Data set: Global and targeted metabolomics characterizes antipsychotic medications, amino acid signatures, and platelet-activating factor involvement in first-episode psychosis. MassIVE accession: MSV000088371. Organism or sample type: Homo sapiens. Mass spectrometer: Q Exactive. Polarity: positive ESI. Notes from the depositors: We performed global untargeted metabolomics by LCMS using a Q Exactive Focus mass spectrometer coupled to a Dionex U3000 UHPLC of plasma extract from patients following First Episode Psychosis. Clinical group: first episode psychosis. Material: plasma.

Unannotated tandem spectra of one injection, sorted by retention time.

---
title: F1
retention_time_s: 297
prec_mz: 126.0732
m_z: [56.9651, 84.9596, 93.0367, 102.9702, 71.9519, 120.9808, 75.0261, 79.0210]
i: [1.00, 0.63, 0.31, 0.23, 0.12, 0.10, 0.04, 0.03]

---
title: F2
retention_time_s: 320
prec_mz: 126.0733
m_z: [56.9651, 84.9597, 93.0366, 102.9702, 71.9519, 120.9805, 75.0261, 79.0210]
i: [1.00, 0.69, 0.33, 0.23, 0.10, 0.09, 0.06, 0.05]

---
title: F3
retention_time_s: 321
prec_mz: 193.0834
m_z: [193.0838, 56.9651, 51.0232, 56.0499, 55.0182, 58.0654, 70.0649, 53.0024, 67.0543, 107.0492, 118.9630, 176.2117, 53.0390]
i: [1.00, 0.41, 0.31, 0.25, 0.24, 0.24, 0.24, 0.23, 0.23, 0.22, 0.20, 0.19, 0.17]

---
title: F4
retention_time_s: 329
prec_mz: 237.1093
m_z: [56.9651, 231.9944, 99.0299, 178.8885, 89.9315, 95.0235]
i: [1.00, 0.29, 0.07, 0.06, 0.06, 0.05]

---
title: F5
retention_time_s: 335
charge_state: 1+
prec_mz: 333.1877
m_z: [333.1878, 91.9222, 267.1781, 101.1215, 194.8723]
i: [1.00, 0.13, 0.07, 0.07, 0.06]

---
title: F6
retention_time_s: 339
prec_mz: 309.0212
m_z: [56.9651, 199.0277, 280.9996, 262.9895, 286.0062, 184.0033, 201.0439, 217.0377, 181.0170, 233.0473, 288.9651, 209.2370, 87.0679, 304.0172]
i: [1.00, 0.87, 0.55, 0.50, 0.19, 0.17, 0.15, 0.12, 0.11, 0.11, 0.10, 0.10, 0.10, 0.10]

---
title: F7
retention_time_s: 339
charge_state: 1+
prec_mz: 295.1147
m_z: [295.1157, 130.1591, 56.9651, 55.9347, 207.0998, 260.2631, 128.1727, 84.0672]
i: [1.00, 0.17, 0.03, 0.03, 0.02, 0.02, 0.02, 0.02]

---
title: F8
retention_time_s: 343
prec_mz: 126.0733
m_z: [56.9651, 84.9596, 93.0366, 102.9702, 71.9519, 120.9808, 75.0261, 79.0211, 85.0649]
i: [1.00, 0.66, 0.50, 0.21, 0.08, 0.08, 0.07, 0.06, 0.04]

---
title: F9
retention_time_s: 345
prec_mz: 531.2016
m_z: [531.2029, 103.0387, 91.9213, 91.9261, 369.8967, 474.2499, 353.7959, 199.1836]
i: [1.00, 0.10, 0.10, 0.09, 0.07, 0.07, 0.07, 0.06]

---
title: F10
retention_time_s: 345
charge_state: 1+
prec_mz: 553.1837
m_z: [553.1859, 62.9820, 118.9715, 356.1295, 174.9075, 103.9846, 82.0582]
i: [1.00, 0.14, 0.09, 0.06, 0.06, 0.06, 0.06]

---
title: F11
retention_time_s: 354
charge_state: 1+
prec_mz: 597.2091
m_z: [597.2111, 118.9713, 62.9819, 77.9689, 103.9842, 91.9228, 573.2979, 185.8904, 279.2977, 61.9742, 54.0516]
i: [1.00, 0.42, 0.31, 0.10, 0.08, 0.08, 0.07, 0.07, 0.07, 0.06, 0.05]

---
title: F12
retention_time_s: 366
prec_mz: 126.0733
m_z: [56.9651, 84.9596, 93.0366, 102.9702, 71.9520, 120.9803, 75.0261, 79.0210]
i: [1.00, 0.69, 0.49, 0.16, 0.11, 0.08, 0.06, 0.05]

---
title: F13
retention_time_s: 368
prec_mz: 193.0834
m_z: [193.0836, 67.0543, 51.0233, 56.9650, 70.0650, 107.0489, 55.0545, 170.8335, 82.1098, 55.0182]
i: [1.00, 0.55, 0.43, 0.33, 0.30, 0.28, 0.28, 0.21, 0.21, 0.18]

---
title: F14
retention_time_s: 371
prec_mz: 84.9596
m_z: [56.9650, 84.9596, 71.9519, 74.9758, 54.0612, 53.9095]
i: [1.00, 0.18, 0.11, 0.04, 0.03, 0.03]

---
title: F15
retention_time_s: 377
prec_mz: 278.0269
m_z: [56.9651, 250.0062, 231.9946, 255.0113, 236.0727, 273.0204, 73.9913, 194.0314]
i: [1.00, 0.44, 0.39, 0.13, 0.05, 0.04, 0.04, 0.03]

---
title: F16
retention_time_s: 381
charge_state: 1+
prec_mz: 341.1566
m_z: [341.1589, 209.0781, 91.9223, 181.0836, 242.8815, 103.9097, 56.9650]
i: [1.00, 0.17, 0.11, 0.11, 0.07, 0.07, 0.07]

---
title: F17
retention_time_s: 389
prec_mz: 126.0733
m_z: [56.9651, 93.0366, 84.9596, 102.9702, 75.0261, 120.9810, 71.9520, 126.0733, 79.0210]
i: [1.00, 0.78, 0.65, 0.21, 0.18, 0.09, 0.07, 0.06, 0.06]

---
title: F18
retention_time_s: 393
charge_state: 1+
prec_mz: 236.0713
m_z: [56.9651, 231.9951, 236.0718, 95.9672, 55.8909]
i: [1.00, 0.31, 0.12, 0.05, 0.04]

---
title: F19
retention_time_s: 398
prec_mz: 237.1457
m_z: [56.9650, 231.9956, 237.1457, 73.9914]
i: [1.00, 0.26, 0.23, 0.08]

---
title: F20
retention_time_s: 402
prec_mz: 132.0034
m_z: [97.0076, 56.9651, 122.0192, 55.9347, 72.9371, 99.0033, 90.9475, 93.0367, 86.0963, 88.0215, 53.0026, 78.9971, 57.9349, 108.9593]
i: [1.00, 0.89, 0.55, 0.39, 0.38, 0.35, 0.33, 0.15, 0.15, 0.12, 0.10, 0.07, 0.06, 0.06]

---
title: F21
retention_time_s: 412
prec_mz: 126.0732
m_z: [56.9651, 84.9597, 93.0366, 102.9702, 71.9519, 120.9808, 75.0261, 79.0209]
i: [1.00, 0.72, 0.41, 0.24, 0.10, 0.10, 0.05, 0.05]

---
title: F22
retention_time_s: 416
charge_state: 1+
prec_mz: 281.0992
m_z: [281.0994, 56.9650, 60.9580, 55.9349]
i: [1.00, 0.11, 0.04, 0.03]

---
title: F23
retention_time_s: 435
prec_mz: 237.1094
m_z: [56.9651, 231.9954, 237.1094, 210.8946, 82.9302, 74.9752, 84.9235]
i: [1.00, 0.26, 0.09, 0.05, 0.05, 0.05, 0.04]

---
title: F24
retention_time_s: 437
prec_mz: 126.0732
m_z: [56.9651, 84.9597, 102.9703, 93.0366, 71.9519, 120.9808]
i: [1.00, 0.64, 0.21, 0.11, 0.11, 0.10]

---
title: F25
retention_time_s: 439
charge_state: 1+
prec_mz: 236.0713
m_z: [56.9651, 231.9942, 55.9348, 51.0235, 60.9838]
i: [1.00, 0.24, 0.10, 0.05, 0.04]

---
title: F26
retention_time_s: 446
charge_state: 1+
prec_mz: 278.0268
m_z: [56.9651, 250.0056, 231.9950, 236.0715, 255.0111, 273.0203, 73.9914, 213.9839, 74.9753]
i: [1.00, 0.46, 0.44, 0.10, 0.09, 0.06, 0.05, 0.04, 0.04]

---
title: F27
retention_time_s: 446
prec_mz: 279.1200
m_z: [56.9651, 279.1206, 250.0046, 231.9947, 200.1171, 152.9110, 187.0971, 142.9605, 78.8852]
i: [1.00, 0.37, 0.36, 0.27, 0.05, 0.05, 0.05, 0.04, 0.04]

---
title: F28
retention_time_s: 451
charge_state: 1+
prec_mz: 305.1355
m_z: [305.1354, 121.0885, 65.0388, 111.8578, 51.0233, 172.9044, 64.0602]
i: [1.00, 0.14, 0.08, 0.07, 0.07, 0.07, 0.07]

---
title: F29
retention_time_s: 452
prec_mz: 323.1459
m_z: [323.1467, 56.9651, 192.1821, 240.9840, 104.0229, 130.8827, 111.9460]
i: [1.00, 0.12, 0.09, 0.08, 0.07, 0.07, 0.06]

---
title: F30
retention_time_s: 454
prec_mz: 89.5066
m_z: [56.9651, 55.9347, 72.9372, 52.9123]
i: [1.00, 0.53, 0.31, 0.04]

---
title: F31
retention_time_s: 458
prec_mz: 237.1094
m_z: [56.9651, 123.0415, 237.1094, 231.9955, 73.9915, 91.9232, 160.8188, 162.2072, 231.9746, 197.1910, 106.0312]
i: [1.00, 0.38, 0.32, 0.27, 0.08, 0.06, 0.04, 0.04, 0.04, 0.04, 0.04]

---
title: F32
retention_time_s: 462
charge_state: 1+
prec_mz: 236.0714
m_z: [56.9651, 231.9947, 119.1242, 137.0430, 169.0663, 123.0423, 56.8935]
i: [1.00, 0.11, 0.05, 0.05, 0.04, 0.04, 0.03]

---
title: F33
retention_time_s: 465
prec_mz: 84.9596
m_z: [56.9651, 84.9598, 71.9518, 53.0027, 51.9812]
i: [1.00, 0.13, 0.10, 0.05, 0.04]

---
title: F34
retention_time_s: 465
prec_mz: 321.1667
m_z: [321.1664, 56.9651, 312.2248, 96.8999, 98.8729, 102.8726]
i: [1.00, 0.13, 0.07, 0.07, 0.06, 0.06]

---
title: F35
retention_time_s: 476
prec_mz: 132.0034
m_z: [97.0077, 122.0192, 72.9372, 55.9346, 90.9474, 99.0033, 86.0965, 71.9294, 56.9651, 57.9352, 88.0215, 78.9975, 59.9306, 53.0026]
i: [1.00, 0.64, 0.41, 0.18, 0.18, 0.18, 0.16, 0.12, 0.12, 0.11, 0.11, 0.09, 0.08, 0.07]

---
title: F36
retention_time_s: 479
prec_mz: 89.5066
m_z: [56.9651, 55.9347, 72.9372, 84.0345, 51.9802]
i: [1.00, 0.57, 0.43, 0.06, 0.05]

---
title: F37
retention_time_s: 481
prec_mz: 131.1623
m_z: [97.0078, 131.1629, 50.0156, 122.0194, 97.1314, 53.0027, 53.9258]
i: [1.00, 0.94, 0.56, 0.53, 0.39, 0.36, 0.30]

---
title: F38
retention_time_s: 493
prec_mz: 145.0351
m_z: [62.9292, 97.0075, 122.0192, 56.9651, 121.9662, 84.9597, 88.0755, 102.9702, 58.0653, 99.0440, 99.0808, 60.0446, 55.0545]
i: [1.00, 0.78, 0.64, 0.36, 0.28, 0.16, 0.15, 0.06, 0.05, 0.04, 0.04, 0.04, 0.04]

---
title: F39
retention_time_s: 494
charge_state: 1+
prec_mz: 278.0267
m_z: [56.9651, 231.9951, 250.0058, 255.0111, 236.0742, 73.9912]
i: [1.00, 0.51, 0.47, 0.05, 0.04, 0.04]

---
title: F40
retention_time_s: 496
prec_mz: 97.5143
m_z: [56.9651, 55.9347, 72.9370, 90.9480, 91.9221]
i: [1.00, 0.17, 0.14, 0.07, 0.04]

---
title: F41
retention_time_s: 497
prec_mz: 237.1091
m_z: [56.9651, 231.9946, 91.9246, 55.9348, 73.9915, 231.2020, 93.0952, 64.0497]
i: [1.00, 0.23, 0.08, 0.06, 0.06, 0.04, 0.04, 0.04]

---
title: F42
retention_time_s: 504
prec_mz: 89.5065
m_z: [56.9651, 55.9347, 72.9372, 85.1814]
i: [1.00, 0.56, 0.41, 0.04]

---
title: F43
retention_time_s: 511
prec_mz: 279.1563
m_z: [56.9651, 279.1566, 250.0060, 231.9949, 91.9249, 91.9201, 57.0697, 62.0144]
i: [1.00, 0.45, 0.12, 0.12, 0.10, 0.05, 0.04, 0.04]

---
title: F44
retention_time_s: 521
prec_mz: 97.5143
m_z: [56.9650, 72.9371, 55.9347, 91.9223, 90.9475]
i: [1.00, 0.18, 0.17, 0.09, 0.05]

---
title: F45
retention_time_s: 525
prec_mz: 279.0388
m_z: [56.9651, 231.9951, 250.0055, 279.0399, 51.9747]
i: [1.00, 0.37, 0.33, 0.19, 0.03]

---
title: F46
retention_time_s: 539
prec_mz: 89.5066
m_z: [56.9651, 55.9347, 72.9372, 57.9351]
i: [1.00, 0.98, 0.51, 0.10]

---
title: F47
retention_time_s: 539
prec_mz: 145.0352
m_z: [62.9293, 97.0076, 122.0193, 121.9658, 56.9651, 84.9596, 88.0756, 60.0447, 78.9971]
i: [1.00, 0.57, 0.45, 0.39, 0.23, 0.14, 0.04, 0.04, 0.04]

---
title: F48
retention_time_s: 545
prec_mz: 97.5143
m_z: [56.9651, 55.9347, 72.9371, 90.9477]
i: [1.00, 0.19, 0.15, 0.03]

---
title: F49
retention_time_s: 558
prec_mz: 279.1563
m_z: [56.9651, 279.1555, 250.0058, 231.9950, 149.0231, 255.0115, 131.8300, 72.9916]
i: [1.00, 0.60, 0.28, 0.25, 0.08, 0.07, 0.06, 0.04]

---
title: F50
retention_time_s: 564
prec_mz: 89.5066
m_z: [56.9651, 55.9347, 72.9371, 57.9351, 85.8982, 83.0233, 50.9740]
i: [1.00, 0.95, 0.55, 0.10, 0.05, 0.05, 0.04]

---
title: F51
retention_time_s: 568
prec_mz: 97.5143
m_z: [56.9651, 55.9347, 72.9371, 91.9245, 90.9476]
i: [1.00, 0.22, 0.18, 0.05, 0.04]

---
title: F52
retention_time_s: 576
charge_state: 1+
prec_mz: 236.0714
m_z: [56.9651, 231.9950, 236.0729, 91.9219, 73.9912, 91.9266, 176.0923, 54.9925, 79.0257, 55.0546]
i: [1.00, 0.18, 0.09, 0.07, 0.05, 0.05, 0.04, 0.04, 0.04, 0.03]

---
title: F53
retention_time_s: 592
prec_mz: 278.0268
m_z: [56.9651, 250.0057, 231.9951, 255.0114, 236.0721, 273.0210, 73.9914, 74.9755]
i: [1.00, 0.47, 0.37, 0.09, 0.07, 0.07, 0.06, 0.05]

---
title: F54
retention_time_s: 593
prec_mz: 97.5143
m_z: [56.9650, 55.9347, 72.9372, 90.9480]
i: [1.00, 0.17, 0.14, 0.08]

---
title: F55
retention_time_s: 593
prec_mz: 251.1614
m_z: [251.1593, 67.0544, 239.8312, 122.9236]
i: [1.00, 0.14, 0.14, 0.11]

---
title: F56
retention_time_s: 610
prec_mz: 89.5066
m_z: [55.9347, 56.9651, 72.9371, 52.0376]
i: [1.00, 0.89, 0.56, 0.05]

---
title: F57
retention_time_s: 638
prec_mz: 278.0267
m_z: [56.9651, 250.0056, 231.9949, 236.0716, 255.0108, 74.9753, 273.0215, 73.9914, 213.9839, 251.0087, 57.0701]
i: [1.00, 0.43, 0.41, 0.09, 0.08, 0.05, 0.05, 0.03, 0.03, 0.03, 0.03]

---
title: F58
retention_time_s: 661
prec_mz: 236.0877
m_z: [56.9651, 231.9953, 135.0800, 107.0852, 65.0389, 97.0364, 194.0978]
i: [1.00, 0.23, 0.04, 0.04, 0.03, 0.03, 0.03]

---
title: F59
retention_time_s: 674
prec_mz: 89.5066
m_z: [56.9650, 55.9347, 72.9370, 57.9351, 84.0846, 85.9479]
i: [1.00, 0.71, 0.51, 0.09, 0.07, 0.06]

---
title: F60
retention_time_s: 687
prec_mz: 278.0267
m_z: [56.9650, 250.0053, 231.9946, 236.0713, 255.0110, 273.0204, 91.9211, 91.9259]
i: [1.00, 0.35, 0.34, 0.07, 0.05, 0.04, 0.04, 0.04]

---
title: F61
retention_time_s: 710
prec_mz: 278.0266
m_z: [56.9651, 250.0057, 231.9945, 236.0714, 255.0097, 57.0701, 91.9240, 237.9111, 273.0190, 239.9249, 81.0699]
i: [1.00, 0.41, 0.33, 0.07, 0.05, 0.05, 0.04, 0.03, 0.03, 0.03, 0.03]

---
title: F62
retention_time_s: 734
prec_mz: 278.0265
m_z: [56.9651, 250.0052, 231.9946, 91.9236, 236.0722, 255.0117, 73.9913, 67.0546, 130.1202, 113.9730]
i: [1.00, 0.44, 0.39, 0.06, 0.05, 0.05, 0.05, 0.03, 0.03, 0.03]

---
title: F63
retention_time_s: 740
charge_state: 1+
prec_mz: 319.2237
m_z: [319.2239, 56.9651, 250.0051, 231.9942, 171.0139, 174.1945, 59.9903, 192.1074]
i: [1.00, 0.30, 0.08, 0.05, 0.04, 0.03, 0.03, 0.03]

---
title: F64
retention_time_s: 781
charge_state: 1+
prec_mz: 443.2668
m_z: [56.9651, 443.2662, 341.2363, 91.9245, 359.2478, 71.9520, 408.2033, 256.2535]
i: [1.00, 0.32, 0.30, 0.13, 0.10, 0.07, 0.05, 0.05]
